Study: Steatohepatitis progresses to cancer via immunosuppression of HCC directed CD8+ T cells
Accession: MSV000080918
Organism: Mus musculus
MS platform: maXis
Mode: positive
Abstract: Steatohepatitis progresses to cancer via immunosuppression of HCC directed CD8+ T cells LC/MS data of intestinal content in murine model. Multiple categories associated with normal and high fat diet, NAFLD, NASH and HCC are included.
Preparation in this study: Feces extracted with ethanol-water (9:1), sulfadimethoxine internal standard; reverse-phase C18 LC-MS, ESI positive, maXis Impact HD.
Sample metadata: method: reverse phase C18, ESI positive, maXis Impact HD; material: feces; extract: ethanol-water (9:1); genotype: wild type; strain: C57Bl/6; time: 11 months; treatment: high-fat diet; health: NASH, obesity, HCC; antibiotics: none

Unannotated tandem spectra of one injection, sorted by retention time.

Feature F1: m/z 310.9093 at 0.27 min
'114.8932': 10; '135.1161': 11; '151.8132': 18; '164.0268': 29; '165.1617': 11; '177.0571': 11; '181.0598': 11; '185.9576': 100; '191.1757': 13; '201.9425': 14; '203.9277': 14; '207.9956': 35; '221.9945': 15; '222.1003': 11; '244.0795': 40; '244.9879': 14; '248.1073': 11; '262.9337': 12; '264.2417': 15; '264.8600': 15; '265.2509': 15; '309.1350': 15

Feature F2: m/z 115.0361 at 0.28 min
'86.0718': 3; '87.0550': 1; '98.0616': 1; '115.0353': 100

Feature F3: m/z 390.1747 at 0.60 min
'110.0670': 7; '118.0677': 6; '123.0451': 8; '129.1014': 6; '130.0892': 8; '132.1025': 24; '136.0748': 43; '147.1111': 12; '149.1030': 6; '165.0539': 43; '182.0796': 100; '182.1857': 6; '196.9925': 6; '197.0676': 5; '215.1364': 6; '258.1368': 8; '258.9988': 6; '260.1920': 6; '343.2137': 6; '353.1956': 6; '371.2262': 10; '388.2543': 26

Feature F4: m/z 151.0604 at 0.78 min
'104.0521': 3; '120.0815': 4; '125.1047': 3; '128.0215': 3; '130.9525': 3; '132.9549': 3; '133.0676': 4; '135.0262': 7; '136.0200': 5; '151.0599': 100

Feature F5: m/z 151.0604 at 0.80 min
'82.0391': 7; '90.9496': 5; '96.0786': 5; '110.0055': 7; '110.0327': 4; '111.0464': 6; '128.0201': 11; '131.9494': 9; '132.0023': 6; '132.9555': 10; '133.9158': 6; '133.9612': 5; '135.0093': 6; '135.0271': 4; '136.0363': 5; '138.0326': 5; '143.0018': 7; '151.0601': 100

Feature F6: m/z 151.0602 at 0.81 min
'75.0394': 7; '93.0509': 7; '94.0406': 11; '113.9342': 5; '120.9974': 4; '131.9473': 4; '132.9476': 4; '142.9504': 4; '145.1298': 3; '146.1341': 3; '151.0632': 100

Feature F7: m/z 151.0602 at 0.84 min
'87.0488': 7; '95.0853': 5; '110.0342': 6; '115.0381': 4; '133.0455': 3; '135.0105': 5; '135.0277': 3; '135.0644': 5; '146.0274': 4; '151.0602': 100

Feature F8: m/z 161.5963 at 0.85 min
'88.0423': 6; '97.9667': 6; '98.9732': 4; '99.0028': 4; '100.0731': 8; '113.0864': 3; '116.9830': 4; '118.0586': 6; '120.0803': 100; '127.0721': 5; '129.0583': 6; '130.0926': 2; '131.0403': 6; '134.9927': 6; '136.9478': 6; '145.0500': 4; '153.0256': 6; '153.0850': 5; '160.0718': 9

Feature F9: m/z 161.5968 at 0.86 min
'93.0703': 10; '100.0772': 35; '103.0533': 8; '115.0887': 10; '115.9365': 7; '116.0815': 8; '116.9813': 7; '117.0613': 12; '120.0801': 100; '121.0861': 30; '126.9671': 7; '130.1004': 14; '132.0777': 7; '133.9443': 9; '136.9454': 9; '139.0410': 10; '143.0808': 8; '144.0686': 7; '153.0828': 34; '158.0048': 10; '158.0863': 7; '160.0699': 5

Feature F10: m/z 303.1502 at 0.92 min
'110.0703': 54; '129.0681': 22; '133.0589': 42; '138.0633': 22; '142.1359': 21; '143.0811': 20; '156.0805': 31; '158.0851': 24; '161.0916': 32; '173.1227': 19; '174.0329': 22; '187.0620': 24; '189.0872': 48; '189.1253': 23; '201.0118': 22; '214.1149': 24; '218.9987': 27; '229.1201': 35; '257.2457': 23; '285.2770': 69; '286.1406': 26; '303.1483': 100

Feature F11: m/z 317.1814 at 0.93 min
'113.0573': 46; '120.0822': 35; '143.1178': 35; '149.0188': 36; '168.1008': 39; '175.1196': 95; '215.1320': 44; '217.1128': 100; '217.1398': 45; '226.7648': 41; '227.1114': 61; '243.1293': 36; '256.2644': 35; '263.0681': 47; '272.0845': 36; '272.1715': 44; '293.6977': 49; '298.1490': 56; '299.1530': 70; '300.1540': 38; '301.1331': 36; '315.1802': 50

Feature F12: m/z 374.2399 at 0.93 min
'85.0996': 13; '129.1013': 36; '136.0887': 18; '143.1154': 21; '161.1322': 15; '171.1117': 21; '181.0990': 15; '200.1319': 12; '201.1201': 20; '204.1332': 33; '228.0766': 14; '231.0800': 18; '263.2419': 20; '272.1692': 12; '310.1376': 14; '339.2816': 16; '354.1800': 12; '355.1578': 15; '356.1436': 14; '357.1418': 17; '372.1747': 18; '374.2366': 100

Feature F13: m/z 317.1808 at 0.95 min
'84.0808': 81; '120.0642': 74; '126.0544': 43; '133.0598': 56; '157.1045': 59; '157.1295': 40; '175.1102': 47; '179.0747': 40; '183.0812': 41; '187.0670': 42; '201.0851': 44; '204.1323': 77; '205.0766': 100; '215.1337': 39; '217.1123': 48; '218.1175': 46; '239.1019': 42; '249.1256': 46; '279.1894': 52; '299.1557': 91; '307.1929': 58; '315.1732': 78

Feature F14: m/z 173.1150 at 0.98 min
'84.9600': 20; '86.0967': 58; '87.0941': 13; '88.0186': 13; '90.9480': 10; '111.9818': 11; '112.0740': 14; '125.9861': 15; '128.1042': 11; '129.9928': 12; '132.9539': 17; '138.0908': 11; '143.0148': 16; '143.1140': 18; '149.9750': 14; '150.9724': 32; '155.9714': 100; '158.0868': 14; '159.0984': 20; '165.0106': 18; '166.9842': 13; '173.1145': 33

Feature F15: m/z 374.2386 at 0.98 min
'84.0472': 12; '98.1049': 13; '129.0986': 17; '130.0478': 26; '136.0918': 15; '147.0747': 22; '147.1140': 17; '155.0817': 23; '185.0596': 12; '187.1036': 16; '192.8067': 11; '201.1187': 15; '204.1312': 16; '205.0770': 14; '216.1759': 14; '228.1337': 23; '244.0882': 18; '244.1679': 25; '258.1060': 16; '340.2619': 12; '358.1577': 18; '374.2346': 100

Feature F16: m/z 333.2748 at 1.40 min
'102.0540': 16; '104.0536': 16; '141.0900': 11; '143.1158': 14; '149.0643': 12; '171.1102': 16; '175.1042': 20; '200.1272': 24; '207.1373': 11; '208.1111': 15; '216.1044': 13; '217.0967': 11; '226.0845': 12; '267.1735': 13; '272.1111': 20; '279.0596': 13; '293.0566': 12; '314.0001': 14; '318.7288': 13; '331.1985': 17; '331.2573': 77; '333.2727': 100

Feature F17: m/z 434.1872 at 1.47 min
'127.0883': 2; '137.0450': 3; '138.0515': 2; '146.1624': 3; '151.0826': 2; '169.0952': 19; '183.1060': 2; '201.0671': 7; '254.1709': 2; '272.1165': 3; '277.0830': 2; '279.1608': 2; '282.0984': 2; '291.1788': 2; '306.1295': 2; '316.2194': 2; '323.1563': 3; '392.1772': 2; '416.1812': 4; '432.1952': 5; '432.2424': 6; '434.1880': 100

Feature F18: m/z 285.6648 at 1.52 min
'110.0665': 11; '115.0391': 10; '116.0687': 18; '127.0838': 8; '129.1009': 21; '130.0846': 20; '131.0807': 35; '132.0832': 11; '133.0489': 21; '136.0135': 10; '141.1036': 38; '153.0402': 100; '158.9901': 7; '159.0772': 30; '169.0939': 18; '171.0952': 7; '187.1064': 30; '238.0519': 8; '244.1633': 39; '257.2449': 21; '258.2480': 8; '284.1554': 12

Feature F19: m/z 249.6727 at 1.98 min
'86.0963': 100; '130.0654': 5; '143.0727': 5; '144.0798': 14; '158.0954': 23; '167.0708': 6; '168.0797': 15; '172.0743': 19; '175.1184': 37; '183.0666': 5; '185.0696': 8; '199.1790': 86; '200.1835': 17; '214.0851': 25; '227.1747': 33; '228.1753': 6; '231.0744': 7; '231.1120': 29; '232.0562': 6; '232.0945': 82; '233.0979': 12; '248.1024': 12

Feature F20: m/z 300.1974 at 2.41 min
'86.0968': 56; '116.0724': 12; '117.0711': 9; '120.0812': 31; '129.1023': 13; '130.0453': 10; '141.0648': 14; '143.0933': 16; '156.1019': 39; '157.1125': 10; '159.0610': 11; '169.0977': 11; '184.0953': 41; '185.1281': 19; '193.1359': 44; '216.1234': 31; '239.1395': 11; '260.1963': 10; '272.1697': 10; '282.1401': 11; '283.1779': 11; '300.1989': 100

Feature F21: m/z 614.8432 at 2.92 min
'86.0983': 22; '116.0706': 12; '120.0789': 16; '127.0845': 10; '129.1016': 29; '136.0746': 13; '155.0806': 13; '161.0886': 9; '169.0974': 14; '169.1325': 14; '189.0883': 8; '197.1320': 12; '213.1231': 14; '215.1381': 14; '217.0807': 14; '385.2062': 9; '413.2032': 10; '492.2982': 12; '492.8090': 10; '611.3355': 9; '612.8642': 10; '614.8427': 100

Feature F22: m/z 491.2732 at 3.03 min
'86.0979': 8; '102.0540': 10; '104.0540': 7; '110.0715': 11; '116.0669': 6; '120.0811': 14; '129.1022': 7; '136.0755': 10; '143.1196': 7; '145.0593': 100; '146.0616': 7; '159.0928': 7; '201.1249': 10; '263.1379': 82; '264.1384': 15; '265.1570': 5; '376.1983': 6; '488.2633': 6; '488.5788': 18; '488.9063': 11; '489.2509': 11; '491.2736': 89

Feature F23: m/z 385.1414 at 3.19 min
'86.0966': 3; '116.0708': 15; '120.0799': 4; '124.0758': 13; '125.0762': 2; '126.0540': 10; '162.0890': 2; '180.1007': 100; '181.1031': 9; '245.1249': 4; '260.1225': 3; '273.1201': 4; '303.1690': 50; '304.1725': 10; '383.2033': 3

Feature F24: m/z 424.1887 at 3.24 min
'86.0959': 3; '116.0710': 4; '120.0804': 8; '124.0758': 8; '168.1361': 3; '180.1006': 92; '181.1039': 6; '196.0586': 3; '196.1333': 4; '303.1692': 100; '304.1710': 16; '305.1779': 2; '310.1737': 5; '330.6956': 9; '366.2108': 4; '408.2114': 2; '422.1738': 2; '422.2670': 3; '424.1905': 8

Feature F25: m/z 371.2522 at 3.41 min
'86.0969': 31; '99.0799': 16; '129.0972': 12; '151.1105': 11; '165.0902': 11; '189.1624': 11; '197.1303': 12; '198.1481': 21; '211.1787': 11; '215.1398': 15; '231.1673': 11; '251.1719': 13; '270.2048': 12; '273.1641': 15; '293.2148': 13; '314.1835': 13; '317.1916': 15; '351.2132': 16; '353.1561': 20; '354.2008': 13; '369.2165': 22; '371.2508': 100

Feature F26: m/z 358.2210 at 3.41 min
'145.0996': 12; '157.1312': 11; '165.0949': 15; '203.1420': 10; '215.1106': 11; '241.1768': 13; '251.1040': 14; '254.0775': 10; '257.1222': 12; '257.1833': 28; '271.1286': 12; '276.2036': 20; '294.2061': 14; '339.1818': 13; '339.2198': 28; '340.2215': 11; '341.1002': 10; '342.2112': 11; '356.1523': 11; '356.2105': 17; '356.2501': 30; '358.2214': 100

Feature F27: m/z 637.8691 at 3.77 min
'86.0955': 29; '116.0682': 14; '120.0819': 21; '136.0730': 15; '183.1496': 11; '199.1830': 39; '213.1589': 9; '215.1343': 9; '219.1276': 8; '227.1735': 24; '256.1425': 9; '262.1137': 9; '301.1237': 8; '319.1579': 15; '326.2408': 21; '409.2769': 8; '425.3105': 11; '634.3810': 8; '635.3170': 9; '635.3746': 18; '636.3356': 18; '637.8693': 100

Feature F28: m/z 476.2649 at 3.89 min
'84.0437': 6; '86.0973': 6; '130.0482': 100; '131.0862': 9; '161.1001': 6; '185.1281': 8; '245.1012': 19; '249.1277': 6; '277.2173': 6; '290.1512': 6; '303.1701': 7; '325.2039': 8; '327.1631': 6; '329.2161': 17; '458.2253': 5; '473.2324': 6; '473.2827': 13; '474.1945': 7; '474.2399': 9; '474.2650': 8; '474.3286': 6; '476.2651': 44

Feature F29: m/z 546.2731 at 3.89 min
'84.0808': 23; '86.0975': 28; '116.0711': 24; '129.1013': 41; '130.1022': 21; '142.0621': 21; '147.1125': 22; '150.0592': 36; '201.1078': 41; '211.1386': 40; '229.0966': 30; '229.1529': 27; '235.1056': 26; '244.1012': 23; '342.1812': 48; '403.7149': 21; '464.2307': 21; '468.2478': 40; '526.9960': 23; '543.7737': 25; '544.3358': 52; '546.2756': 100

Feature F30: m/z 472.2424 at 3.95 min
'86.0966': 5; '120.0801': 5; '124.0742': 6; '130.0472': 5; '136.0736': 3; '138.0929': 3; '180.1009': 100; '181.1030': 12; '189.1119': 3; '221.0794': 4; '247.0862': 6; '303.1678': 19; '304.1769': 4; '333.1748': 4; '347.1608': 15; '351.1856': 5; '352.1821': 3; '369.1940': 5; '387.2060': 3; '451.1678': 12; '470.2112': 4; '472.2448': 51

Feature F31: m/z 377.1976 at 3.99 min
'99.0803': 21; '109.0988': 12; '131.0848': 18; '151.1098': 16; '157.0833': 10; '161.1338': 18; '179.1399': 25; '199.1061': 10; '211.1405': 11; '237.1852': 11; '269.1141': 10; '275.1997': 12; '277.2144': 100; '278.2214': 10; '295.2254': 66; '296.2324': 13; '325.2133': 14; '343.2170': 12; '357.2470': 21; '375.1635': 10; '375.2342': 28; '377.1976': 25

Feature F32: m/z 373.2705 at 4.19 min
'107.0487': 21; '107.0845': 15; '119.0850': 16; '157.1025': 21; '167.1063': 24; '172.1363': 17; '173.1303': 25; '187.1439': 22; '209.1142': 18; '211.1459': 18; '229.1231': 17; '235.1317': 20; '250.1032': 18; '353.2450': 46; '354.2599': 21; '355.2195': 21; '355.2643': 49; '356.2644': 19; '371.1520': 17; '371.1997': 33; '371.2576': 100; '373.2726': 50

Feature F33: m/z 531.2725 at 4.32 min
'159.1163': 32; '171.1173': 26; '175.1483': 29; '203.0465': 40; '227.1170': 35; '229.1523': 26; '243.0792': 98; '259.1731': 27; '283.1068': 25; '317.2086': 25; '335.2234': 59; '434.3212': 38; '457.3381': 27; '475.3287': 35; '496.2553': 31; '511.2159': 25; '511.2570': 27; '513.2576': 100; '514.2659': 46; '528.3019': 26; '529.2944': 25; '529.3434': 25

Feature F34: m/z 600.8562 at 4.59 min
'86.0965': 13; '141.0652': 8; '143.1169': 5; '147.1119': 7; '159.0761': 8; '187.0712': 33; '242.1467': 7; '244.0900': 25; '270.1783': 8; '278.1501': 7; '284.1944': 6; '286.1406': 8; '311.1672': 10; '329.1819': 10; '355.2355': 8; '357.1751': 24; '391.2368': 14; '428.2152': 11; '541.2963': 12; '547.3270': 18; '591.8563': 8; '600.8556': 100

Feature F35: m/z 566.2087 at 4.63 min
'133.0867': 3; '338.0868': 3; '353.2337': 3; '409.2014': 12; '427.1275': 3; '427.2146': 42; '428.2199': 8; '445.1652': 3; '445.2251': 72; '446.2266': 14; '447.2206': 3; '463.2391': 7; '470.2788': 3; '509.2281': 2; '525.1852': 26; '526.1857': 13; '543.1918': 100; '544.1978': 25; '545.1987': 4; '563.2688': 3; '563.3582': 3; '564.3582': 4

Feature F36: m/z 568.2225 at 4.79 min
'355.2493': 2; '355.2702': 3; '375.2206': 2; '393.2109': 18; '394.2112': 5; '411.2199': 37; '412.2247': 14; '429.2288': 25; '430.2312': 9; '447.2404': 26; '448.2450': 6; '465.2538': 6; '469.2982': 2; '491.1794': 5; '509.1863': 9; '510.1879': 4; '527.1974': 67; '528.1997': 16; '529.2039': 4; '545.2082': 100; '546.2134': 19; '547.2076': 4

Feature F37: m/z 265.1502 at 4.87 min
'81.0698': 19; '107.0821': 20; '115.0545': 13; '119.0847': 28; '135.1142': 28; '151.0435': 17; '153.8046': 14; '170.0756': 21; '174.0946': 20; '184.1201': 15; '189.0911': 14; '194.8904': 13; '206.1118': 59; '215.1167': 100; '224.1243': 80; '233.1263': 61; '235.1295': 15; '242.1346': 93; '245.1410': 19; '251.0946': 20; '254.1430': 67; '263.1478': 26

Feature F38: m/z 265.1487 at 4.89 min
'119.0838': 14; '133.1004': 14; '143.0563': 14; '157.0978': 15; '164.0781': 12; '169.0719': 16; '177.0841': 19; '183.0857': 26; '190.0923': 16; '194.0958': 19; '197.1110': 19; '204.1115': 16; '206.1151': 42; '224.1232': 79; '227.0568': 13; '233.1271': 100; '234.1310': 18; '237.1715': 14; '245.1374': 31; '254.1481': 23; '263.1484': 35; '265.1469': 14

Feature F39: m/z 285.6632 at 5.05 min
'144.0602': 10; '157.0702': 12; '157.0937': 12; '161.1337': 11; '163.0739': 15; '165.0931': 10; '171.0983': 11; '185.0849': 15; '196.0927': 10; '206.1158': 30; '207.1205': 10; '215.1172': 58; '224.1241': 100; '227.1334': 11; '233.1273': 69; '242.1355': 21; '243.1437': 12; '251.1398': 57; '260.1427': 17; '263.1468': 13; '272.1559': 17; '274.1581': 24

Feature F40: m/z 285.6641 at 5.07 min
'131.0831': 16; '145.0956': 14; '159.1138': 29; '179.0938': 16; '194.0935': 14; '197.1108': 22; '200.1132': 17; '206.1111': 72; '215.1198': 69; '224.1218': 100; '233.1292': 93; '242.1341': 62; '245.1395': 21; '251.1391': 89; '252.1455': 17; '254.1458': 35; '260.1475': 45; '263.1501': 47; '271.1170': 17; '272.1535': 84; '274.1516': 59; '283.1580': 25

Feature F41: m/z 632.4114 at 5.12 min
'159.1172': 37; '161.1285': 15; '193.1272': 12; '297.1823': 10; '337.2482': 10; '355.2037': 13; '355.2634': 100; '356.2694': 14; '357.2653': 11; '373.2737': 69; '392.2317': 10; '411.2220': 16; '429.2254': 64; '430.2421': 15; '447.2437': 62; '448.2441': 44; '463.2373': 14; '465.2527': 94; '466.2578': 20; '614.3946': 18; '630.3995': 12; '632.4144': 91

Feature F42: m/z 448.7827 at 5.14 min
'145.0992': 25; '173.1334': 22; '301.1964': 22; '353.2487': 34; '355.2620': 100; '356.2709': 29; '373.2629': 32; '374.2731': 21; '391.2834': 36; '395.2927': 24; '401.2501': 31; '410.7542': 20; '411.2180': 38; '418.2539': 24; '419.2586': 25; '428.2652': 25; '428.7718': 34; '429.2299': 58; '429.3033': 20; '430.2260': 19; '437.2714': 76; '447.2428': 76

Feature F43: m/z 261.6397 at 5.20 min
'84.0783': 9; '119.0825': 10; '144.0967': 9; '151.0510': 9; '160.0624': 10; '170.0255': 8; '173.0890': 10; '195.1014': 10; '199.1480': 10; '214.1125': 12; '223.1189': 21; '223.1450': 9; '230.8981': 9; '231.1122': 19; '232.1217': 21; '240.1340': 9; '241.0684': 8; '241.1282': 100; '243.1745': 13; '250.1337': 36; '259.1308': 9; '260.1146': 10

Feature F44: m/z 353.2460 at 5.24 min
'131.0832': 33; '135.1180': 40; '145.0995': 58; '147.1172': 71; '156.0847': 29; '159.1139': 37; '161.1314': 32; '163.1155': 35; '165.0671': 28; '175.1400': 39; '181.1218': 46; '213.1262': 35; '213.1629': 42; '227.1385': 39; '252.1534': 38; '261.1819': 29; '263.1733': 28; '264.7556': 28; '303.0967': 35; '317.2198': 100; '335.2269': 51; '351.2165': 72

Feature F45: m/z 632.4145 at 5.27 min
'159.1135': 10; '355.2628': 17; '356.2666': 8; '373.2789': 8; '399.2124': 7; '411.2204': 9; '412.2142': 5; '429.2301': 32; '430.2347': 11; '446.2832': 5; '447.2406': 55; '448.2419': 8; '465.2505': 6; '466.2513': 6; '605.3965': 21; '605.9028': 19; '606.3983': 6; '614.4050': 5; '614.8947': 4; '623.4226': 6; '623.9008': 4; '632.4118': 100

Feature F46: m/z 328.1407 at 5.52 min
'113.0863': 4; '125.0577': 3; '134.9313': 4; '173.1254': 4; '208.1010': 14; '208.1694': 4; '209.1049': 8; '222.1107': 5; '228.1130': 5; '231.1006': 4; '232.1095': 4; '238.1103': 18; '245.1189': 4; '256.1029': 3; '268.1166': 21; '269.1232': 7; '275.1260': 7; '275.1967': 5; '282.0966': 4; '289.1236': 4; '298.1298': 51; '328.1418': 100

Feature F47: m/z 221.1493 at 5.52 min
'83.0859': 12; '105.0682': 6; '138.9600': 5; '149.0218': 12; '153.0591': 6; '163.0374': 10; '163.0725': 4; '177.0502': 12; '178.1202': 6; '209.0933': 6; '221.1487': 100

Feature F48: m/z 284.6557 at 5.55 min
'167.0329': 20; '171.0493': 11; '210.1092': 10; '214.1131': 10; '223.1170': 24; '224.1208': 12; '232.1186': 60; '241.1287': 100; '242.1291': 13; '250.1361': 12; '253.1345': 81; '255.8285': 9; '257.2483': 14; '259.1366': 11; '262.1422': 57; '264.1418': 10; '267.2547': 10; '271.1432': 28; '272.1517': 11; '273.1473': 52; '274.1508': 12; '282.1562': 10

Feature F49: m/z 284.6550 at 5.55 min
'95.0833': 13; '147.0435': 34; '149.1269': 8; '167.0348': 16; '172.0806': 9; '195.0825': 8; '195.1007': 13; '205.1016': 16; '214.1099': 42; '223.1152': 100; '224.1254': 10; '232.1210': 81; '241.1292': 51; '242.1285': 14; '244.1309': 18; '250.1308': 21; '251.1346': 8; '253.1347': 30; '254.1356': 12; '259.1311': 10; '262.1463': 15; '271.1515': 16

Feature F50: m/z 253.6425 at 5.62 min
'108.0887': 21; '131.0676': 19; '144.0918': 26; '145.0988': 18; '161.1377': 20; '175.0706': 22; '175.1070': 24; '181.0645': 18; '183.0850': 17; '191.1018': 17; '197.0392': 19; '203.0949': 19; '205.0863': 19; '206.1105': 60; '214.0979': 25; '217.1250': 19; '224.1207': 100; '225.1441': 42; '226.1245': 30; '233.1310': 74; '239.0990': 34; '251.1423': 22

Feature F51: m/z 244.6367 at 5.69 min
'81.0694': 7; '103.0563': 3; '107.0863': 3; '147.1187': 7; '161.0749': 3; '168.0821': 4; '169.0666': 4; '169.0969': 3; '181.0469': 3; '193.1305': 4; '197.1067': 5; '199.1418': 4; '206.1148': 8; '211.1479': 3; '215.1203': 15; '224.0715': 4; '224.1238': 48; '225.1267': 5; '233.1291': 77; '234.1323': 9; '235.1575': 3; '242.1342': 100

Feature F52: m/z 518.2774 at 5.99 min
'207.1150': 6; '297.1877': 10; '395.2294': 18; '396.2246': 7; '413.2348': 41; '414.2379': 9; '431.2462': 64; '432.2497': 14; '449.2611': 37; '450.2628': 21; '465.2554': 8; '466.2559': 6; '467.2299': 6; '467.2684': 33; '468.2690': 10; '477.2527': 12; '482.3176': 6; '485.2808': 9; '493.2441': 7; '495.2626': 100; '496.2598': 23; '499.2528': 8

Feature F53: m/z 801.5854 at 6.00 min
'133.1014': 9; '293.2105': 10; '354.2445': 10; '355.2637': 54; '356.2716': 20; '356.2880': 23; '357.2770': 66; '358.2798': 15; '371.2557': 13; '373.2725': 66; '374.2765': 13; '375.2855': 12; '389.2674': 21; '390.2714': 9; '391.2002': 10; '391.2839': 100; '392.2878': 25; '410.3338': 14; '413.2674': 65; '414.2938': 43; '415.2817': 48; '432.3065': 12

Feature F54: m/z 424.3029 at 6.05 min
'81.0695': 19; '148.0623': 23; '167.0844': 23; '179.1059': 24; '190.0984': 28; '246.1212': 22; '279.2350': 83; '287.7483': 20; '296.2313': 31; '335.2358': 20; '345.2411': 38; '353.2416': 75; '355.2665': 21; '369.2414': 40; '371.2605': 100; '372.2625': 25; '387.2404': 32; '389.2747': 30; '406.2544': 33; '422.2493': 25; '422.2900': 20; '424.2979': 71

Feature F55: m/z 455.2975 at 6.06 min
'141.0911': 5; '147.0829': 9; '147.1148': 5; '173.1314': 6; '201.1450': 5; '355.1944': 5; '370.1769': 5; '375.1903': 5; '379.2398': 4; '413.2814': 9; '417.3046': 10; '419.2516': 6; '421.2709': 5; '431.7148': 4; '439.2765': 11; '441.2843': 5; '452.3568': 6; '453.1800': 6; '453.2558': 11; '453.2988': 10; '453.3396': 9; '455.2962': 100

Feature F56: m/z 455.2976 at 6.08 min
'173.0958': 6; '175.1473': 4; '184.0717': 5; '218.2004': 4; '221.0989': 7; '261.1549': 4; '271.2020': 6; '339.2148': 5; '381.3199': 5; '401.2813': 4; '412.2534': 7; '417.2973': 7; '419.2500': 9; '435.2763': 4; '435.3055': 5; '438.2065': 5; '439.2733': 6; '452.3695': 5; '452.4001': 4; '453.2344': 5; '453.2829': 11; '455.2955': 100

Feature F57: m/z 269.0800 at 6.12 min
'107.0818': 4; '125.0556': 4; '129.0327': 3; '149.1300': 3; '161.0085': 3; '165.0691': 3; '175.0325': 6; '175.0887': 4; '195.0794': 4; '203.0759': 4; '213.1136': 4; '223.0626': 4; '229.0904': 5; '235.1230': 4; '237.1146': 3; '238.1119': 4; '251.1977': 8; '254.0741': 5; '263.1017': 5; '267.0525': 5; '267.1060': 4; '269.0782': 100

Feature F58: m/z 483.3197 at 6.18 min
'95.0855': 14; '127.1076': 9; '135.1145': 9; '147.1179': 10; '159.1130': 9; '197.1273': 12; '205.0941': 20; '239.1593': 9; '279.2302': 100; '280.2328': 16; '318.2900': 12; '342.2099': 9; '449.2795': 9; '450.2947': 14; '466.2997': 75; '467.3020': 20; '468.2924': 10; '480.3444': 36; '481.2254': 10; '481.3011': 19; '481.3595': 31; '483.3181': 83

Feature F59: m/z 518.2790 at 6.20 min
'131.0711': 4; '199.1461': 4; '395.2229': 15; '396.2254': 6; '411.2255': 5; '413.2367': 46; '414.2390': 12; '431.2447': 66; '432.2473': 16; '449.2593': 38; '450.2571': 13; '467.2662': 35; '468.2652': 14; '477.2427': 10; '495.2605': 100; '496.2653': 26; '499.3400': 4; '500.3130': 7; '513.2650': 4; '515.3040': 5; '516.2923': 6; '516.3661': 4

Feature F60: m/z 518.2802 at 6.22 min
'133.1018': 7; '269.0450': 7; '395.2289': 23; '397.2749': 5; '413.2358': 49; '414.2370': 17; '431.2443': 57; '432.2473': 18; '449.2566': 37; '450.2628': 24; '467.2681': 54; '468.2682': 7; '477.2496': 7; '495.2613': 100; '496.2647': 22; '497.2755': 6; '498.2907': 7; '515.1721': 6; '515.2904': 5; '515.3468': 12; '516.1744': 6; '516.3638': 8

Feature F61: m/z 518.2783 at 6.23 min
'159.1165': 6; '269.0428': 6; '395.2233': 8; '413.2404': 30; '431.2460': 23; '432.2501': 12; '447.2435': 9; '449.2585': 29; '450.2639': 13; '465.2549': 6; '467.2675': 37; '468.2707': 9; '469.2696': 8; '482.3504': 6; '495.2619': 100; '496.2641': 23; '497.2770': 7; '499.2748': 6; '513.2721': 8; '515.2916': 10; '515.3586': 6; '518.2773': 6

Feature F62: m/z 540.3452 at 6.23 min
'121.0993': 8; '135.1161': 6; '136.1212': 4; '142.0251': 100; '143.0679': 4; '147.1140': 4; '149.1338': 8; '161.1302': 5; '221.1114': 4; '243.2061': 4; '247.1635': 5; '289.2090': 4; '295.1459': 5; '399.3241': 28; '400.3291': 4; '459.2720': 4; '505.3422': 5; '519.3282': 5; '537.3376': 10; '537.4136': 5; '538.3003': 4; '538.3408': 5

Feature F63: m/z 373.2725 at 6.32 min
'119.0898': 12; '130.0518': 13; '145.0998': 29; '147.1165': 13; '159.1145': 15; '175.1451': 14; '195.1449': 16; '197.1311': 26; '201.1476': 29; '217.1450': 15; '245.1552': 20; '261.1797': 14; '277.2226': 14; '309.2554': 56; '319.2350': 15; '323.2585': 24; '337.2536': 33; '339.2640': 14; '355.2636': 100; '357.2747': 71; '371.2604': 15; '373.2767': 60
